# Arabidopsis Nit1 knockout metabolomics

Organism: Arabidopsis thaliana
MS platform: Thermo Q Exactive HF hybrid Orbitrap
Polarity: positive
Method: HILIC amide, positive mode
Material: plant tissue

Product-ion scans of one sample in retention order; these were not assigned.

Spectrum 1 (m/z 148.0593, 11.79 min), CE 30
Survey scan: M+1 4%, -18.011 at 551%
[
134.879 | 774
127.917 | 737
103.038 | 797
82.065 | 999
55.054 | 919
]

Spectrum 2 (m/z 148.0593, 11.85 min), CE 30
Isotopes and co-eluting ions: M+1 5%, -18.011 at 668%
[
148.059 | 999
82.065 | 630
66.042 | 550
63.007 | 679
55.055 | 550
]

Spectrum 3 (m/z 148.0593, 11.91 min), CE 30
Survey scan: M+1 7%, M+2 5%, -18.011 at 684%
[
148.059 | 999
103.038 | 733
84.045 | 642
82.065 | 706
63.007 | 853
61.030 | 476
55.055 | 565
]

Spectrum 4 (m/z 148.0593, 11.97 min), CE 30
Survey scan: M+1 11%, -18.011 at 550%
[
148.060 | 734
109.061 | 795
109.025 | 616
84.045 | 977
63.007 | 999
55.055 | 966
]

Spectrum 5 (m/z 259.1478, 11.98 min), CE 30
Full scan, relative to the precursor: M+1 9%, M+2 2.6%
[
197.739 | 112
196.520 | 143
154.969 | 999
138.387 | 127
74.492 | 103
54.452 | 118
51.615 | 99
51.564 | 101
50.129 | 103
]

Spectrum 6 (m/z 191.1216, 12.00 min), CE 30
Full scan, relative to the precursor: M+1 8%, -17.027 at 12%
[
105.963 | 999
]

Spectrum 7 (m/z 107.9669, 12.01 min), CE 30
[
88.754 | 392
80.050 | 999
76.255 | 405
58.519 | 444
58.225 | 404
53.554 | 442
]

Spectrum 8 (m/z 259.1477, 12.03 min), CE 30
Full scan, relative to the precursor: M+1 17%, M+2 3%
[
163.087 | 90
154.970 | 999
120.116 | 92
115.853 | 89
]

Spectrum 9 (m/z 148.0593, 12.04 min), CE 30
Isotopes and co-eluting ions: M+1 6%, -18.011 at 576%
[
148.060 | 999
121.689 | 553
109.128 | 585
82.065 | 697
65.655 | 553
59.726 | 609
55.767 | 556
53.560 | 517
]

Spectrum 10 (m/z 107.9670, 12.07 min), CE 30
[
90.043 | 687
86.116 | 628
80.050 | 999
]

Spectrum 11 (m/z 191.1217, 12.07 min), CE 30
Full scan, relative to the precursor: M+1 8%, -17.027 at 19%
[
124.040 | 798
105.963 | 999
]

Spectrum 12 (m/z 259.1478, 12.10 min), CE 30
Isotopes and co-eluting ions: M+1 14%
[
233.331 | 116
217.535 | 405
154.969 | 999
107.673 | 95
77.375 | 95
68.721 | 109
63.456 | 80
59.216 | 81
50.583 | 87
]
